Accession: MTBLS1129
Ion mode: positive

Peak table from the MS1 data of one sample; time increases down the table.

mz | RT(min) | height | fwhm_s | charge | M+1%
177.955 | 3.28 | 5.1e3 | 4 | - | -
256.168 | 3.28 | 4.3e3 | 2 | - | -
90.526 | 3.28 | 3.9e3 | 124 | - | -
272.933 | 3.29 | 8.5e3 | 6 | - | -
609.988 | 3.29 | 5.6e3 | 2 | 3 | 113
299.110 | 3.30 | 1.7e4 | 2 | 1 | 13
550.628 | 3.30 | 6.6e3 | 2 | 3 | 79
437.775 | 3.30 | 6.3e3 | 2 | 2 | 62
566.025 | 3.30 | 3.5e3 | 3 | 2 | 103
835.447 | 3.30 | 3.4e3 | 2 | - | -
471.940 | 3.30 | 3.2e3 | 2 | 3 | 97
741.706 | 3.31 | 1.4e4 | 2 | 3 | 124
315.078 | 3.31 | 3.6e3 | 2 | - | -
427.715 | 3.31 | 3.2e3 | 2 | 2 | 62
427.966 | 3.31 | 3.1e3 | 1 | - | -
819.049 | 3.32 | 7.7e3 | 2 | - | -
744.867 | 3.32 | 5.4e3 | 2 | - | -
910.047 | 3.32 | 4.5e3 | 4 | - | -
285.131 | 3.32 | 1.1e4 | 2 | - | -
910.058 | 3.32 | 3.4e3 | 3 | - | -
745.046 | 3.32 | 3.2e3 | 2 | - | -
743.393 | 3.33 | 1.6e4 | 2 | 3 | 116
185.114 | 3.33 | 1.5e4 | 3 | - | -
255.942 | 3.33 | 1.2e4 | 3 | - | -
909.937 | 3.33 | 4.5e3 | 2 | - | -
567.535 | 3.33 | 3.6e3 | 2 | - | -
906.097 | 3.33 | 3.6e3 | 5 | - | -
987.479 | 3.33 | 3.2e3 | 3 | 2 | 78
762.705 | 3.33 | 1.4e4 | 2 | 3 | 120
659.829 | 3.33 | 1.2e4 | 4 | - | -
783.056 | 3.33 | 4.0e3 | 2 | - | -
582.277 | 3.33 | 3.9e3 | 2 | - | -
909.947 | 3.33 | 3.7e3 | 3 | - | -
581.764 | 3.33 | 3.2e3 | 2 | - | -
659.985 | 3.34 | 7.0e3 | 5 | - | -
709.804 | 3.34 | 5.3e3 | 2 | - | -
582.019 | 3.34 | 5.1e3 | 2 | - | -
689.013 | 3.34 | 3.5e3 | 2 | - | -
660.137 | 3.34 | 3.1e3 | 4 | - | -
659.755 | 3.34 | 1.1e4 | 3 | - | -
605.965 | 3.34 | 5.9e3 | 2 | 3 | 107
827.843 | 3.34 | 4.7e3 | 3 | - | -
764.401 | 3.34 | 4.6e3 | 4 | - | -
903.014 | 3.34 | 3.8e3 | 4 | - | -
910.163 | 3.34 | 3.6e3 | 4 | - | -
903.200 | 3.34 | 3.4e3 | 2 | - | -
240.150 | 3.35 | 1.9e4 | 3 | - | -
705.392 | 3.35 | 1.2e4 | 4 | - | -
764.241 | 3.35 | 5.2e3 | 3 | - | -
603.286 | 3.35 | 4.9e3 | 3 | 3 | 104
282.903 | 3.35 | 3.4e3 | 5 | - | -
705.223 | 3.35 | 2.0e4 | 2 | - | -
952.408 | 3.35 | 1.8e4 | 3 | 3 | 174
779.979 | 3.35 | 1.6e4 | 4 | - | -
861.268 | 3.35 | 7.1e3 | 4 | - | -
705.566 | 3.35 | 6.0e3 | 5 | - | -
722.882 | 3.35 | 5.6e3 | 3 | - | -
774.429 | 3.35 | 5.0e3 | 3 | - | -
793.440 | 3.35 | 4.1e3 | 2 | - | -
957.187 | 3.35 | 3.7e3 | 3 | - | -
703.577 | 3.35 | 3.1e3 | 2 | - | -
846.168 | 3.36 | 1.8e4 | 5 | - | -
846.267 | 3.36 | 1.8e4 | 5 | - | -
555.252 | 3.36 | 1.7e4 | 2 | 2 | 53
939.956 | 3.36 | 1.6e4 | 4 | - | -
939.849 | 3.36 | 1.3e4 | 4 | 3 | 100
769.611 | 3.36 | 8.7e3 | 5 | - | -
547.270 | 3.36 | 7.0e3 | 3 | 2 | 69
536.518 | 3.36 | 6.8e3 | 1 | - | -
858.075 | 3.36 | 5.6e3 | 2 | - | -
956.845 | 3.36 | 5.5e3 | 4 | - | -
956.735 | 3.36 | 5.1e3 | 3 | 3 | 111
783.153 | 3.36 | 4.7e3 | 5 | - | -
566.243 | 3.36 | 4.5e3 | 1 | - | -
955.067 | 3.36 | 4.4e3 | 5 | - | -
859.771 | 3.36 | 4.4e3 | 3 | - | -
781.609 | 3.36 | 3.9e3 | 3 | - | -
946.290 | 3.36 | 3.7e3 | 3 | - | -
365.179 | 3.36 | 3.6e3 | 2 | - | -
944.173 | 3.36 | 3.4e3 | 4 | - | -
255.010 | 3.36 | 3.1e3 | 2 | - | -
846.065 | 3.36 | 2.0e4 | 5 | - | -
714.896 | 3.36 | 2.0e4 | 4 | - | -
952.965 | 3.36 | 1.8e4 | 4 | - | -
857.871 | 3.36 | 1.4e4 | 4 | - | -
940.292 | 3.36 | 9.4e3 | 4 | - | -
680.369 | 3.36 | 9.2e3 | 3 | - | -
846.467 | 3.36 | 7.6e3 | 5 | - | -
956.954 | 3.36 | 6.4e3 | 4 | - | -
567.138 | 3.36 | 5.4e3 | 3 | - | -
953.301 | 3.36 | 4.8e3 | 4 | - | -
566.639 | 3.37 | 1.9e4 | 2 | 3 | 63
940.066 | 3.37 | 1.8e4 | 5 | - | -
679.961 | 3.37 | 1.7e4 | 2 | - | -
680.160 | 3.37 | 1.2e4 | 2 | - | -
566.474 | 3.37 | 9.3e3 | 2 | - | -
680.358 | 3.37 | 8.1e3 | 3 | - | -
849.958 | 3.37 | 6.2e3 | 3 | - | -
650.573 | 3.37 | 5.6e3 | 2 | - | -
485.977 | 3.37 | 5.3e3 | 2 | - | -
